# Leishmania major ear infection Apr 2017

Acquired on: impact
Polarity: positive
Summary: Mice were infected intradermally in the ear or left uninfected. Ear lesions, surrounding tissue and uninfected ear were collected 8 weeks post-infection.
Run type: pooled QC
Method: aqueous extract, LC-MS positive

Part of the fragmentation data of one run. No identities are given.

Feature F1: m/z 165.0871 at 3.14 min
84.967 100
86.011 25
95.018 18
102.977 17
105.043 10
106.059 8
107.022 9
114.042 11
116.977 9
130.989 7

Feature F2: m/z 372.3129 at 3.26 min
85.035 100
86.039 6
125.077 9
126.059 6
208.148 7
209.130 11
275.179 14
292.203 17
302.190 17
372.313 25

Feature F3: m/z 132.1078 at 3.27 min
86.102 28
89.009 14
97.016 100
98.016 28
99.013 14
106.022 71
107.021 42
108.018 16
115.970 16
116.979 17

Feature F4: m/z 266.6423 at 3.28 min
86.103 78
104.112 37
125.005 24
136.936 55
154.948 30
172.956 78
180.963 27
184.074 37
190.968 100
216.984 36

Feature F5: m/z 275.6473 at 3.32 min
81.075 42
86.103 60
104.114 100
140.992 21
149.020 25
154.948 24
172.957 59
180.956 22
184.079 51
190.965 33

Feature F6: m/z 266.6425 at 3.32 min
86.103 65
104.113 100
125.006 50
136.937 67
154.945 38
172.957 55
180.963 25
184.078 64
190.968 54
216.983 44

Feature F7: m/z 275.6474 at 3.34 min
79.063 32
81.077 81
86.103 69
95.093 59
104.113 100
125.003 38
184.078 85
190.963 30
199.945 30
252.963 32

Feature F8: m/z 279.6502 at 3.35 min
81.077 35
86.103 100
104.114 51
118.928 30
125.005 62
136.936 34
154.946 65
172.956 50
184.077 91
190.968 52

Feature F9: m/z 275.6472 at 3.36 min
79.061 53
81.079 72
86.104 100
93.076 50
104.113 26
125.005 52
136.935 22
172.956 25
184.076 42
216.982 22

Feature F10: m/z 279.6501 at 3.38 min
81.077 37
86.104 70
104.113 80
125.005 61
136.937 63
154.947 59
172.957 71
184.078 100
190.966 70
216.982 44

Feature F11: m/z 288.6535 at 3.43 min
86.104 73
91.061 29
104.113 100
125.005 69
136.936 56
154.947 38
172.955 40
184.078 100
190.967 60
216.983 33

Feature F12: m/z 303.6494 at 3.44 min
86.104 82
91.061 39
104.113 94
125.006 47
136.936 53
154.945 42
172.955 56
184.078 100
190.966 42
198.971 41

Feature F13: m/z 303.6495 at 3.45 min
86.103 55
91.061 48
104.113 100
125.005 46
136.937 49
154.947 22
172.955 40
184.078 81
190.965 46
216.980 28

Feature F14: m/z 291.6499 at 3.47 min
86.104 58
104.114 100
125.005 38
136.937 53
154.948 63
172.956 65
180.961 32
184.077 96
190.968 58
216.980 47

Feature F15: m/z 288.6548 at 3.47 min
86.103 69
104.113 100
125.005 35
136.936 31
154.948 35
172.957 49
184.077 65
190.966 41
198.971 29
216.982 51

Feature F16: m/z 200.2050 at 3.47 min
88.080 17
98.002 8
139.118 9
158.974 16
159.007 8
165.088 22
174.978 16
176.989 13
182.190 8
200.204 100

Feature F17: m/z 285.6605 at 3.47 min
86.104 83
104.113 100
125.004 30
131.010 20
154.947 41
172.956 31
180.964 21
184.078 60
190.966 50
216.981 24

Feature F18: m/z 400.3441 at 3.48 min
81.077 3
85.035 100
86.038 5
93.075 2
144.106 5
190.965 4
239.246 2
341.268 4
398.244 63
400.347 19

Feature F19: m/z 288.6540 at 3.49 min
86.103 68
104.113 100
125.005 35
136.938 45
154.946 36
172.956 56
180.960 31
184.077 93
190.967 64
216.982 40

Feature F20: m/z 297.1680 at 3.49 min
81.078 44
86.105 31
95.092 35
104.114 100
125.005 50
136.933 35
172.959 49
184.080 64
190.963 64
198.972 32

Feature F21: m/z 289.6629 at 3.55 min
86.103 96
104.114 88
125.006 65
136.937 74
154.946 75
172.956 83
184.077 100
190.966 44
199.943 47
216.982 46

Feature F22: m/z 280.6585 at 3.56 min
86.103 47
104.113 78
118.927 28
125.005 43
136.937 61
154.947 76
172.957 100
180.963 27
184.077 71
190.968 84

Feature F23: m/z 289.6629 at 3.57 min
79.063 29
86.103 69
91.060 31
104.114 100
125.005 61
136.937 56
154.947 73
172.958 94
184.078 97
190.966 60

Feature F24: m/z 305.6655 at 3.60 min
86.104 67
104.115 100
112.999 40
136.937 58
154.946 99
172.956 70
180.961 40
184.077 84
190.967 73
216.983 48

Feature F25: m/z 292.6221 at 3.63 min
81.077 35
86.103 27
104.113 27
125.004 40
136.937 59
154.948 83
172.957 81
184.078 44
190.967 100
216.982 27

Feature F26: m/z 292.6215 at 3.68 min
91.061 16
104.114 30
118.927 27
125.005 15
136.937 100
154.945 38
172.955 83
184.079 19
190.969 69
228.983 17

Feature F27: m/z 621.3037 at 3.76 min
79.061 30
81.076 35
91.060 84
93.076 69
98.990 100
105.075 26
109.107 29
119.093 27
361.277 34
362.280 26

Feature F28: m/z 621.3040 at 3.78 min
79.062 22
81.076 32
91.060 45
93.078 33
95.092 27
98.990 100
109.106 24
117.075 22
129.060 20
361.277 38

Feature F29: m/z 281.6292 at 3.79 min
79.060 24
95.093 19
118.929 22
136.937 67
154.945 86
172.957 99
184.077 39
190.971 100
192.965 24
210.973 19

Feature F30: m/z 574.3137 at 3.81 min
79.061 28
81.076 41
86.103 43
88.047 59
91.060 28
95.092 26
98.990 100
125.005 31
184.077 81
389.308 40

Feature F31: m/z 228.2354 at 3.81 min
84.966 13
88.996 12
104.956 14
117.983 18
118.972 22
125.069 17
146.980 16
165.010 13
171.948 14
228.238 100

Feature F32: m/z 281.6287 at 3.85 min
88.046 26
93.078 17
104.112 27
118.927 22
125.006 15
136.937 69
154.945 87
156.903 19
172.957 100
190.966 91

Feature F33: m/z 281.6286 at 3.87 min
81.078 14
118.928 21
125.005 22
136.938 88
154.945 84
172.958 100
184.077 21
190.966 99
228.982 23
246.994 16

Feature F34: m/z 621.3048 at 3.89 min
79.061 56
81.077 56
91.062 64
93.076 55
95.090 53
98.991 100
119.091 31
145.106 29
361.277 68
619.441 78

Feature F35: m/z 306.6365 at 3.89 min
102.931 21
118.930 11
136.938 70
154.947 54
172.956 100
190.968 87
196.043 12
210.971 19
235.055 11
246.990 15

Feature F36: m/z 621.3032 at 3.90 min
79.062 69
81.077 54
91.060 30
95.092 41
98.992 94
105.078 54
184.078 30
361.278 50
619.285 35
619.442 100

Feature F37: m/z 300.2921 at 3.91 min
81.078 21
95.056 23
125.005 18
131.005 23
136.935 29
154.945 58
172.957 64
190.964 100
192.965 21
216.981 19

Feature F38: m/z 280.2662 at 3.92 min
79.062 37
81.077 100
83.093 34
91.060 22
93.076 26
95.093 56
105.075 22
154.946 32
172.957 34
263.238 22

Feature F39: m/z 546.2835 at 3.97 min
79.062 42
86.104 71
88.046 100
91.061 44
93.076 54
95.091 29
98.991 95
104.112 26
125.005 40
184.079 63

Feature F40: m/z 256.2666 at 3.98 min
83.092 3
85.107 2
86.067 3
88.081 7
102.097 14
116.116 3
187.068 2
234.939 3
254.258 2
256.266 100

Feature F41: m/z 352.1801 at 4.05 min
117.996 25
128.990 27
131.006 34
134.998 36
140.991 100
143.003 61
145.002 29
147.001 26
149.016 29
169.023 25

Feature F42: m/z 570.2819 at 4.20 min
79.062 49
86.101 49
88.047 78
91.061 61
98.991 100
104.113 34
119.092 27
133.106 30
184.075 36
481.228 34

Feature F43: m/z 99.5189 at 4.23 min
74.946 17
79.001 37
88.011 22
89.009 53
92.952 19
93.951 25
96.943 18
97.015 100
97.982 18

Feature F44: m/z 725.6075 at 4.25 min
86.103 2
122.065 2
181.091 1
184.079 3
291.859 1
356.168 1
638.818 1
707.604 2
717.596 1
725.606 100

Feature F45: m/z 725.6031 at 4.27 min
184.080 3
222.005 1
233.115 1
295.229 1
365.297 1
389.291 1
436.356 1
707.578 1
723.580 2
725.606 100

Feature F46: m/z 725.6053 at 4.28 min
81.076 2
89.066 1
121.105 1
125.002 2
184.076 2
185.074 1
383.216 1
710.127 1
723.601 3
725.605 100

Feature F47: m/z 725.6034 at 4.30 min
86.102 2
89.067 2
95.095 4
125.006 3
153.096 2
184.077 3
186.978 2
209.978 2
723.603 10
725.605 100

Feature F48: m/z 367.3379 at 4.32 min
79.059 58
81.077 59
91.063 46
95.092 40
105.076 100
109.108 39
143.092 38
145.109 56
159.120 62
173.137 34

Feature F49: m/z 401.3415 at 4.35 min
79.062 24
81.077 52
95.091 76
105.076 39
107.055 40
109.107 38
131.090 26
133.104 37
383.335 27
401.339 100

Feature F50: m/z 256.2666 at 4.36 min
75.034 5
79.065 6
83.093 4
84.086 14
86.103 5
166.990 5
210.224 4
252.959 10
254.152 6
256.266 100

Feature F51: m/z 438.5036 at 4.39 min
85.109 13
113.003 5
150.991 6
154.978 7
163.150 6
197.009 6
200.019 7
222.967 7
266.298 6
438.505 100

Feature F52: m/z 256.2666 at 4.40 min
93.069 9
135.922 15
154.946 6
158.961 6
202.148 7
228.103 6
234.949 8
238.261 6
252.949 9
256.264 100

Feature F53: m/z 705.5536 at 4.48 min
81.078 3
86.103 30
104.113 3
125.006 17
184.078 100
185.082 6

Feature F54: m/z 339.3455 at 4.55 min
79.063 44
81.079 45
83.093 100
95.094 56
100.082 26
121.108 32
125.101 23
149.137 32
163.155 23
339.349 27

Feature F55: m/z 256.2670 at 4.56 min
84.090 10
147.123 8
149.012 5
157.019 6
188.043 8
194.879 8
232.930 5
252.948 10
253.954 7
256.268 100

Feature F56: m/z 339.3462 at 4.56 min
83.092 93
86.068 44
93.078 91
95.093 100
121.107 42
139.116 39
170.162 41
212.206 46
223.214 59
339.345 91

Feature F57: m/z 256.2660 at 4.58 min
83.091 11
93.074 6
121.106 11
130.125 5
133.981 14
178.171 11
179.163 6
181.078 9
222.190 10
256.263 100

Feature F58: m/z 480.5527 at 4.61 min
79.064 6
93.075 5
155.067 6
202.040 5
339.263 7
341.308 8
366.677 5
375.316 5
414.267 5
480.551 100

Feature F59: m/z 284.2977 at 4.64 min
81.077 12
83.093 50
84.090 10
85.110 10
95.094 12
107.094 13
112.966 9
139.118 12
266.279 14
284.298 100

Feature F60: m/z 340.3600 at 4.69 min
79.060 8
81.079 20
82.074 7
83.092 10
88.082 41
140.117 7
255.179 6
299.326 7
338.342 14
340.357 100

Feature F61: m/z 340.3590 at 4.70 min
81.078 12
88.083 100
93.076 14
95.065 13
97.106 13
121.067 11
132.995 11
153.046 13
297.208 14
338.345 12

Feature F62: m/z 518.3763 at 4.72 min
173.039 12
184.074 16
249.070 96
250.071 13
305.133 70
306.137 18
361.195 100
362.198 19
417.257 48
473.320 17

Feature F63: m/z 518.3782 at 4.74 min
86.105 12
173.040 20
249.070 100
250.072 14
305.132 56
306.136 21
361.195 72
362.195 18
417.259 32
473.317 17

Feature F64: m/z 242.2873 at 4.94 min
77.011 6
95.009 6
112.999 10
113.021 9
129.056 41
145.046 7
146.049 14
147.040 14
161.106 8
242.287 100

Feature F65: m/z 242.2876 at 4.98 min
95.011 18
111.041 9
113.022 20
129.056 11
131.040 9
145.038 12
147.043 12
174.911 10
208.152 11
242.287 100

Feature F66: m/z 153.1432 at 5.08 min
84.078 20
95.070 14
96.092 15
110.090 13
123.084 9
125.116 14
153.145 100

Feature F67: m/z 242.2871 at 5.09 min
111.042 15
113.024 10
129.051 28
130.057 13
131.035 5
147.042 19
172.105 7
199.105 6
200.097 7
242.287 100

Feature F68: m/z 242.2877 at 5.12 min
85.105 15
93.960 10
111.042 27
113.021 20
129.057 33
130.063 10
203.053 14
208.141 10
210.932 13
242.288 100

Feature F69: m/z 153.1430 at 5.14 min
80.873 3
95.056 5
96.089 13
97.017 9
125.112 13
153.146 100

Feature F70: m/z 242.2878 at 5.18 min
113.033 10
114.021 17
129.053 15
134.075 13
147.045 8
203.135 9
223.173 13
227.111 9
240.174 8
242.290 100

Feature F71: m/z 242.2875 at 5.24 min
83.096 8
90.984 7
113.023 32
128.149 8
129.052 23
131.029 9
158.077 9
196.103 8
212.146 7
242.287 100

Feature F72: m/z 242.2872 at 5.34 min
77.015 9
85.106 6
95.041 9
111.047 14
113.027 7
145.047 8
147.028 8
147.046 9
160.089 7
242.287 100

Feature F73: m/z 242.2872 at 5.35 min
79.063 7
95.011 12
111.044 7
113.021 19
115.021 15
119.041 6
129.052 23
133.027 7
224.124 8
242.289 100

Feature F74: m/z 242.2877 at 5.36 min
85.108 10
95.022 12
107.065 9
111.043 19
112.050 9
119.093 9
129.053 67
145.098 10
167.042 10
242.288 100

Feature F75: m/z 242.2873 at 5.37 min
108.070 10
113.023 27
115.008 8
115.025 7
129.012 6
129.052 29
131.033 15
145.049 15
186.038 6
242.286 100

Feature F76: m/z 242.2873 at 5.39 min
78.018 11
93.078 8
113.023 39
116.025 10
120.033 13
129.051 17
131.051 7
133.033 8
199.141 8
242.287 100

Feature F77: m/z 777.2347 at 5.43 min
91.065 93
223.065 46
225.045 78
285.010 58
299.064 100
300.067 34
301.066 23
355.070 47
359.029 25
371.100 22

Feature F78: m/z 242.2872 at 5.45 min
85.107 6
94.077 11
95.057 5
111.046 11
129.055 18
130.054 22
131.030 9
147.040 12
223.160 6
242.289 100

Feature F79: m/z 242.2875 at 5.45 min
111.045 11
113.024 37
115.021 9
120.031 8
127.036 9
129.052 47
132.087 9
147.040 10
148.041 8
242.288 100

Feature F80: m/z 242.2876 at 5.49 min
85.108 6
95.012 9
111.045 12
131.030 8
132.073 7
133.982 7
145.048 8
147.043 13
169.091 13
242.287 100

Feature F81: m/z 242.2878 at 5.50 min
95.002 8
96.075 6
105.077 6
113.023 13
129.052 25
133.029 7
145.047 17
186.057 6
223.170 6
242.288 100

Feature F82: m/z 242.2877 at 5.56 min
111.040 6
113.014 7
129.052 25
130.053 10
131.049 6
137.060 6
145.048 7
217.108 7
225.054 8
242.287 100

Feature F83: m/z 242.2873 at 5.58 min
107.066 14
111.042 12
113.022 16
127.968 9
129.054 54
130.058 21
131.033 22
216.141 9
223.160 8
242.288 100

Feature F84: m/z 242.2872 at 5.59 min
92.056 6
93.045 10
111.043 21
129.051 18
133.028 6
145.044 10
147.045 6
168.056 9
172.116 6
242.285 100

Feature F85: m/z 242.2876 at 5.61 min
77.012 13
85.113 11
111.042 16
113.024 29
124.093 13
129.055 52
131.034 25
147.047 13
167.971 11
242.288 100

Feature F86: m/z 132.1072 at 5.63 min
86.103 63
88.010 12
89.003 12
97.017 100
98.014 11
106.021 25
107.018 12
115.972 14
115.983 12
123.969 14

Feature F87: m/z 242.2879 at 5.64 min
77.012 9
85.111 5
113.020 15
114.025 7
119.057 5
129.054 35
133.029 10
147.041 5
148.045 5
242.287 100

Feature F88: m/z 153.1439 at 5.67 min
96.088 36
111.100 17
124.098 7
125.110 14
153.144 100

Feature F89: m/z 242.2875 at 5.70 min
85.111 19
113.021 20
129.034 9
129.053 39
131.027 9
145.047 8
223.166 8
223.198 8
227.144 8
242.288 100

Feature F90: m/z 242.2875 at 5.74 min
85.109 18
113.025 27
145.050 15
147.044 20
156.051 12
160.084 12
168.075 13
170.090 15
205.119 12
242.287 100

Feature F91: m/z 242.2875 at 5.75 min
95.087 8
111.042 6
113.021 30
117.079 7
129.054 23
130.059 6
133.979 6
145.056 8
223.166 7
242.286 100

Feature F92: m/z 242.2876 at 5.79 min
95.008 6
111.043 6
115.022 9
129.054 28
133.025 7
146.036 7
155.043 7
162.081 8
223.169 10
242.288 100

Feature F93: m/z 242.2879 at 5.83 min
77.013 6
97.034 8
113.020 7
121.109 8
129.055 34
130.043 7
131.053 10
145.030 4
160.811 9
242.287 100

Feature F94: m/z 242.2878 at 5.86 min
77.031 8
78.012 6
85.109 9
86.102 11
111.046 16
113.018 20
129.054 35
131.028 7
134.027 6
242.287 100

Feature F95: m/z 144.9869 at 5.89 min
98.955 5
100.118 8
121.970 100
123.969 34
131.965 17

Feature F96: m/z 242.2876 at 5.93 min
96.012 5
113.020 7
127.036 6
129.056 15
130.053 13
145.047 14
223.163 11
225.146 6
242.286 100

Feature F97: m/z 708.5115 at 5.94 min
327.081 70
383.142 71
439.204 90
440.210 23
495.266 100
496.277 27
551.324 41
607.396 45
608.397 23
663.451 35

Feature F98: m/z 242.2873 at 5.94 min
95.011 7
102.020 6
127.037 6
129.054 29
131.092 7
133.030 6
145.046 12
147.105 6
165.096 10
242.288 100

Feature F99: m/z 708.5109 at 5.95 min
251.048 26
327.078 100
383.143 74
384.145 25
439.205 53
440.208 27
495.266 96
551.327 49
607.393 62
663.454 53

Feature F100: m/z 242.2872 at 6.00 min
83.091 11
95.005 9
111.029 7
114.021 10
129.052 34
131.032 8
145.049 6
179.114 6
227.111 7
242.286 100

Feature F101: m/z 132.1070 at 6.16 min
88.011 29
89.010 22
92.955 15
97.016 73
98.013 50
106.022 100
107.019 26
115.969 26
116.980 18
117.964 22

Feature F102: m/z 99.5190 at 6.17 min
76.942 4
78.942 8
84.951 5
88.012 27
90.007 4
92.955 5
94.951 4
97.016 100
98.011 6

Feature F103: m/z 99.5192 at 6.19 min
79.007 8
88.012 33
88.032 8
89.007 16
93.964 3
96.007 10
96.941 6
97.017 100
97.093 9
98.013 11

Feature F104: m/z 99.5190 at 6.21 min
74.946 10
79.008 12
80.988 6
82.073 4
88.013 42
89.008 10
92.954 18
95.936 6
97.016 100
98.012 11

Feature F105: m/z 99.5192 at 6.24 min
74.943 5
76.944 6
88.012 64
89.010 6
90.008 5
92.955 10
92.993 7
93.963 6
97.017 100
98.013 26

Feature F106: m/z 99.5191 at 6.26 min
74.946 4
77.021 6
79.000 6
84.005 6
88.011 43
92.957 8
93.963 8
96.015 5
97.016 100
98.015 10

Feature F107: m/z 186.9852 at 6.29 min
84.967 49
117.983 20
118.974 100
119.979 20
120.969 18
128.967 29
132.951 13
150.957 17
163.007 16
172.966 13

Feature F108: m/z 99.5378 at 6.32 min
74.943 31
87.012 18
88.011 45
88.029 31
89.023 11
92.955 20
95.955 11
96.015 22
97.017 100
98.012 41

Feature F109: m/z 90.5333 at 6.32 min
86.024 35
86.059 46
87.008 48
88.011 46
88.030 100
89.032 46

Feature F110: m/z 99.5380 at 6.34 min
74.947 11
79.027 9
84.008 11
87.013 10
88.013 32
88.029 11
96.015 12
97.015 100
97.034 25
98.009 13

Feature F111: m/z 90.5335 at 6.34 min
79.027 67
86.025 30
87.012 18
88.032 100

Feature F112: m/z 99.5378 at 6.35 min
77.022 29
87.011 100
88.030 62
89.012 31
90.957 55
92.955 43
96.018 22
97.017 84
97.036 54
98.011 57

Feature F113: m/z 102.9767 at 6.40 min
77.025 5
78.012 3
79.023 22
86.028 13
88.031 100
89.030 6
91.035 6
97.035 53
97.072 2

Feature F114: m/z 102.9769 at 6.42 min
77.023 24
79.025 44
84.969 8
85.036 6
86.029 6
88.030 100
90.027 6
97.035 87
97.073 5
98.039 8

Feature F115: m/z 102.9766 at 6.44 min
77.024 24
78.018 3
79.028 16
84.971 4
86.028 14
88.030 100
92.006 4
97.035 41

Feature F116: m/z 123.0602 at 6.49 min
79.027 30
80.058 50
84.964 47
88.029 100
90.956 41
96.050 36
97.006 20
108.027 19
117.962 25
123.062 85

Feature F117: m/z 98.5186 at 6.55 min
77.019 11
78.007 7
84.010 7
87.010 24
88.012 31
88.033 10
90.955 29
95.019 12
96.017 100
97.017 68

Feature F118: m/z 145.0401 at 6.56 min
79.004 15
81.002 44
84.967 79
91.000 22
97.013 100
99.011 70
104.017 24
120.986 19
121.970 58
122.025 92
